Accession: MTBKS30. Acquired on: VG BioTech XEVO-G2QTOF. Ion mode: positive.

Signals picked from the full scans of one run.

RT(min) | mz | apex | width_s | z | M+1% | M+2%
7.88 | 511.205 | 4.0e2 | 2 | - | - | -
7.89 | 147.931 | 2.3e2 | 5 | - | - | -
7.89 | 163.038 | 3.9e2 | 7 | - | - | -
7.89 | 139.990 | 2.0e2 | 2 | - | - | -
7.90 | 182.964 | 1.9e2 | 2 | - | - | -
7.90 | 131.534 | 1.6e2 | 1 | - | - | -
7.90 | 279.234 | 1.2e2 | 2 | - | - | -
7.90 | 90.505 | 2.9e2 | 2 | - | - | -
7.90 | 449.103 | 2.5e2 | 2 | - | - | -
7.90 | 113.014 | 2.0e2 | 2 | - | - | -
7.91 | 158.001 | 1.5e2 | 2 | - | - | -
7.91 | 223.985 | 2.1e2 | 2 | - | - | -
7.91 | 188.955 | 1.7e2 | 5 | - | - | -
7.91 | 225.186 | 1.4e2 | 3 | - | - | -
7.92 | 186.987 | 2.2e2 | 2 | - | - | -
7.92 | 94.046 | 2.1e2 | 2 | - | - | -
7.92 | 269.208 | 1.5e2 | 2 | - | - | -
7.92 | 184.985 | 3.9e2 | 9 | - | - | -
7.92 | 112.518 | 1.8e2 | 3 | - | - | -
7.92 | 199.168 | 1.6e2 | 4 | - | - | -
7.92 | 223.992 | 1.4e2 | 2 | - | - | -
7.92 | 163.034 | 1.8e2 | 2 | - | - | -
7.92 | 169.975 | 1.6e2 | 3 | - | - | -
7.93 | 130.048 | 2.1e2 | 3 | - | - | -
7.93 | 449.119 | 1.8e2 | 3 | - | - | -
7.93 | 128.951 | 1.7e2 | 1 | - | - | -
7.96 | 213.185 | 2.3e2 | 3 | - | - | -
7.96 | 186.982 | 2.0e2 | 6 | - | - | -
7.96 | 90.505 | 2.6e2 | 4 | - | - | -
7.96 | 188.962 | 1.4e2 | 4 | - | - | -
7.96 | 128.952 | 1.2e2 | 4 | - | - | -
7.97 | 171.146 | 1.9e2 | 2 | - | - | -
7.97 | 293.213 | 1.6e2 | 3 | - | - | -
7.98 | 281.255 | 1.9e2 | 2 | - | - | -
7.98 | 147.929 | 1.6e2 | 5 | - | - | -
7.98 | 195.993 | 1.3e2 | 3 | - | - | -
7.98 | 148.061 | 1.5e2 | 7 | - | - | -
7.99 | 142.120 | 1.5e2 | 1 | - | - | -
7.99 | 186.958 | 1.4e2 | 3 | - | - | -
8.00 | 171.148 | 1.2e2 | 2 | - | - | -
8.00 | 188.958 | 2.0e2 | 2 | - | - | -
8.01 | 279.232 | 1.2e2 | 3 | - | - | -
8.01 | 113.014 | 1.5e2 | 3 | - | - | -
8.01 | 142.123 | 1.4e2 | 2 | - | - | -
8.02 | 139.983 | 1.9e2 | 3 | - | - | -
8.02 | 381.081 | 1.4e2 | 1 | - | - | -
8.02 | 158.000 | 1.3e2 | 5 | - | - | -
8.02 | 167.145 | 1.2e2 | 1 | - | - | -
8.02 | 156.987 | 1.4e2 | 1 | - | - | -
8.02 | 355.095 | 1.3e2 | 3 | - | - | -
8.03 | 186.952 | 1.6e2 | 2 | - | - | -
8.03 | 199.170 | 1.8e2 | 3 | - | - | -
8.03 | 269.207 | 1.2e2 | 1 | - | - | -
8.04 | 449.110 | 3.0e2 | 4 | - | - | -
8.04 | 130.049 | 2.3e2 | 4 | - | - | -
8.04 | 147.933 | 2.0e2 | 2 | - | - | -
8.04 | 130.966 | 1.7e2 | 1 | - | - | -
8.04 | 112.521 | 1.6e2 | 2 | - | - | -
8.04 | 111.521 | 3.9e2 | 5 | - | - | -
8.04 | 163.041 | 3.4e2 | 2 | - | - | -
8.04 | 91.503 | 1.8e2 | 8 | - | - | -
8.04 | 169.977 | 1.6e2 | 1 | - | - | -
8.06 | 281.243 | 3.0e2 | 1 | - | - | -
8.06 | 279.232 | 1.9e2 | 1 | - | - | -
8.06 | 90.510 | 1.2e2 | 2 | - | - | -
8.06 | 141.984 | 2.2e2 | 2 | - | - | -
8.06 | 190.958 | 1.9e2 | 3 | - | - | -
8.06 | 227.200 | 1.3e2 | 3 | - | - | -
8.06 | 186.980 | 2.4e2 | 1 | - | - | -
8.06 | 147.929 | 2.0e2 | 2 | - | - | -
8.06 | 149.932 | 1.9e2 | 1 | - | - | -
8.06 | 142.120 | 1.4e2 | 2 | - | - | -
8.06 | 287.052 | 1.2e2 | 1 | - | - | -
8.07 | 297.239 | 1.6e2 | 1 | - | - | -
8.07 | 213.188 | 1.4e2 | 2 | - | - | -
8.07 | 102.034 | 1.4e2 | 6 | - | - | -
8.07 | 112.518 | 2.7e2 | 3 | - | - | -
8.07 | 213.183 | 2.0e2 | 2 | - | - | -
8.07 | 140.995 | 1.8e2 | 1 | - | - | -
8.08 | 251.198 | 1.7e2 | 3 | - | - | -
8.08 | 158.961 | 4.4e2 | 3 | - | - | -
8.08 | 449.115 | 2.6e2 | 1 | - | - | -
8.08 | 195.173 | 1.2e2 | 2 | - | - | -
8.08 | 431.215 | 2.6e2 | 2 | - | - | -
8.08 | 148.060 | 1.7e2 | 2 | - | - | -
8.09 | 281.246 | 3.4e2 | 1 | - | - | -
8.09 | 239.203 | 1.3e2 | 2 | - | - | -
8.09 | 153.131 | 1.2e2 | 4 | - | - | -
8.09 | 184.985 | 4.2e2 | 4 | - | - | -
8.09 | 431.224 | 1.9e2 | 2 | - | - | -
8.09 | 188.956 | 1.8e2 | 3 | - | - | -
8.09 | 269.207 | 1.3e2 | 1 | - | - | -
8.10 | 163.035 | 2.3e2 | 3 | - | - | -
8.10 | 491.246 | 1.8e2 | 4 | - | - | -
8.11 | 223.986 | 2.2e2 | 4 | - | - | -
8.11 | 186.986 | 1.7e2 | 4 | - | - | -
8.11 | 113.016 | 2.1e2 | 5 | - | - | -
8.11 | 151.034 | 1.2e2 | 3 | - | - | -
8.14 | 223.990 | 1.7e2 | 5 | - | - | -
8.14 | 279.228 | 1.6e2 | 2 | - | - | -
8.15 | 94.546 | 1.2e2 | 1 | - | - | -
8.15 | 186.977 | 1.2e2 | 4 | - | - | -
8.15 | 163.040 | 3.8e2 | 5 | - | - | -
8.15 | 131.532 | 1.6e2 | 4 | - | - | -
8.16 | 449.115 | 2.4e2 | 3 | - | - | -
8.16 | 295.229 | 1.2e2 | 3 | - | - | -
8.16 | 153.128 | 2.0e2 | 3 | - | - | -
8.16 | 184.982 | 3.1e2 | 3 | - | - | -
8.16 | 158.965 | 2.1e2 | 1 | - | - | -
8.17 | 110.021 | 3.6e2 | 6 | - | - | -
8.17 | 186.983 | 2.6e2 | 1 | - | - | -
8.18 | 281.248 | 3.9e2 | 8 | - | - | -
8.18 | 113.019 | 2.8e2 | 1 | - | - | -
8.18 | 279.224 | 1.6e2 | 1 | - | - | -
8.18 | 140.996 | 1.3e2 | 3 | - | - | -
8.18 | 184.986 | 4.6e2 | 6 | - | - | -
8.18 | 147.929 | 2.2e2 | 2 | - | - | -
8.19 | 149.930 | 1.7e2 | 4 | - | - | -
8.19 | 148.063 | 1.2e2 | 3 | - | - | -
8.19 | 295.223 | 1.5e2 | 2 | - | - | -
8.20 | 131.533 | 1.2e2 | 2 | - | - | -
8.20 | 139.989 | 2.9e2 | 5 | - | - | -
8.20 | 141.982 | 1.8e2 | 2 | - | - | -
8.20 | 188.962 | 1.4e2 | 4 | - | - | -
8.20 | 449.117 | 2.7e2 | 2 | - | - | -
8.20 | 213.181 | 1.3e2 | 2 | - | - | -
8.21 | 279.234 | 1.4e2 | 3 | - | - | -
8.21 | 111.523 | 2.5e2 | 2 | - | - | -
8.21 | 130.049 | 2.0e2 | 2 | - | - | -
8.22 | 147.933 | 1.9e2 | 1 | - | - | -
8.22 | 182.980 | 1.3e2 | 2 | - | - | -
8.22 | 156.988 | 1.2e2 | 3 | - | - | -
8.23 | 279.229 | 1.6e2 | 2 | - | - | -
8.24 | 415.211 | 1.4e2 | 3 | - | - | -
8.24 | 251.200 | 1.4e2 | 3 | - | - | -
8.25 | 110.019 | 3.4e2 | 2 | - | - | -
8.25 | 158.965 | 1.6e2 | 5 | - | - | -
8.25 | 91.505 | 2.0e2 | 3 | - | - | -
8.25 | 130.966 | 1.2e2 | 6 | - | - | -
8.26 | 141.984 | 1.4e2 | 5 | - | - | -
8.26 | 112.517 | 2.1e2 | 1 | - | - | -
8.26 | 158.958 | 2.6e2 | 4 | - | - | -
8.26 | 227.197 | 1.5e2 | 1 | - | - | -
8.26 | 156.992 | 1.4e2 | 7 | - | - | -
8.27 | 90.506 | 3.7e2 | 2 | - | - | -
8.27 | 130.052 | 1.7e2 | 5 | - | - | -
8.28 | 223.987 | 1.4e2 | 4 | - | - | -
8.28 | 163.040 | 3.2e2 | 7 | - | - | -
8.28 | 171.148 | 1.3e2 | 3 | - | - | -
8.31 | 223.990 | 2.6e2 | 4 | - | - | -
8.31 | 94.546 | 1.7e2 | 3 | - | - | -
8.31 | 147.931 | 1.7e2 | 6 | - | - | -
8.31 | 153.122 | 1.2e2 | 5 | - | - | -
8.31 | 102.037 | 2.1e2 | 3 | - | - | -
8.31 | 295.224 | 1.8e2 | 3 | - | - | -
8.31 | 239.199 | 1.2e2 | 3 | - | - | -
8.32 | 184.978 | 1.3e2 | 4 | - | - | -
8.32 | 141.980 | 1.2e2 | 2 | - | - | -
8.32 | 279.226 | 1.5e2 | 3 | - | - | -
8.32 | 355.110 | 1.3e2 | 3 | - | - | -
8.32 | 101.068 | 1.3e2 | 3 | - | - | -
8.33 | 90.508 | 2.9e2 | 4 | - | - | -
8.33 | 113.013 | 1.5e2 | 3 | - | - | -
8.33 | 335.201 | 1.2e2 | 2 | - | - | -
8.33 | 227.197 | 1.2e2 | 1 | - | - | -
8.34 | 139.987 | 3.8e2 | 5 | - | - | -
8.34 | 186.984 | 2.3e2 | 4 | - | - | -
8.34 | 279.233 | 2.1e2 | 3 | - | - | -
8.34 | 199.171 | 2.0e2 | 2 | - | - | -
8.34 | 140.996 | 1.5e2 | 4 | - | - | -
8.35 | 111.521 | 3.4e2 | 15 | - | - | -
8.35 | 110.020 | 3.1e2 | 1 | - | - | -
8.35 | 188.956 | 2.7e2 | 2 | - | - | -
8.36 | 223.990 | 1.7e2 | 2 | - | - | -
8.36 | 251.202 | 1.7e2 | 1 | - | - | -
8.36 | 130.967 | 1.3e2 | 4 | - | - | -
8.36 | 449.108 | 3.4e2 | 5 | - | - | -
8.36 | 131.533 | 1.5e2 | 2 | - | - | -
8.37 | 151.033 | 1.7e2 | 2 | - | - | -
8.37 | 130.049 | 2.1e2 | 3 | - | - | -
8.37 | 141.984 | 1.6e2 | 3 | - | - | -
8.38 | 90.506 | 4.2e2 | 6 | - | - | -
8.38 | 142.124 | 1.9e2 | 5 | - | - | -
8.38 | 295.226 | 1.5e2 | 3 | - | - | -
8.38 | 186.984 | 1.9e2 | 1 | - | - | -
8.38 | 511.194 | 1.4e2 | 2 | - | - | -
8.38 | 112.520 | 2.0e2 | 4 | - | - | -
8.39 | 186.981 | 2.3e2 | 2 | - | - | -
8.39 | 297.240 | 1.9e2 | 5 | - | - | -
8.39 | 91.503 | 2.7e2 | 3 | - | - | -
8.39 | 353.262 | 2.0e2 | 2 | - | - | -
8.39 | 186.953 | 1.4e2 | 1 | - | - | -
8.40 | 156.990 | 2.2e2 | 2 | - | - | -
8.40 | 130.050 | 2.3e2 | 4 | - | - | -
8.40 | 156.993 | 1.2e2 | 2 | - | - | -
8.41 | 163.039 | 4.4e2 | 12 | 1 | 12 | -
8.41 | 355.103 | 1.9e2 | 3 | - | - | -
8.41 | 151.037 | 1.1e2 | 3 | - | - | -
8.41 | 449.117 | 2.1e2 | 2 | - | - | -
8.41 | 281.249 | 1.9e2 | 1 | - | - | -
